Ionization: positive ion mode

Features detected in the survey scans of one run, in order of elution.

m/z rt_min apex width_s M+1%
147.047 4.88 1.9e1 3 -
229.981 4.90 1.9e1 9 -
153.960 4.95 8.2e0 9 -
483.985 4.97 1.8e1 7 -
128.035 5.00 7.1e0 26 -
108.965 5.03 2.0e1 27 -
109.974 5.03 1.1e1 14 -
103.966 5.03 6.1e0 12 -
179.072 5.03 5.1e0 7 -
119.962 5.05 1.6e1 26 -
185.992 5.05 8.7e0 8 -
153.131 5.05 8.1e0 8 -
108.519 5.07 1.1e1 12 -
149.958 5.07 9.8e0 8 -
171.155 5.07 9.1e0 16 -
113.940 5.07 5.1e0 7 -
175.048 5.07 4.1e0 5 -
211.934 5.07 3.0e0 7 -
124.963 5.08 1.5e1 12 -
102.010 5.10 6.1e0 16 -
254.859 5.10 4.1e0 6 -
297.092 5.12 1.5e1 10 -
340.094 5.12 9.1e0 6 -
211.432 5.12 8.1e0 11 -
195.924 5.12 6.1e0 9 -
178.992 5.14 1.4e1 7 -
153.967 5.14 1.3e1 5 -
295.904 5.14 7.1e0 7 -
155.975 5.15 1.0e1 6 -
163.971 5.15 8.1e0 10 -
184.933 5.17 9.4e0 7 -
208.071 5.17 9.1e0 11 -
126.972 5.19 1.3e1 17 -
130.968 5.19 1.3e1 9 -
304.858 5.19 1.2e1 9 -
332.840 5.22 6.1e0 7 -
130.973 5.24 1.8e1 17 -
155.981 5.24 7.1e0 9 -
112.962 5.25 1.5e1 13 -
149.938 5.25 8.1e0 6 -
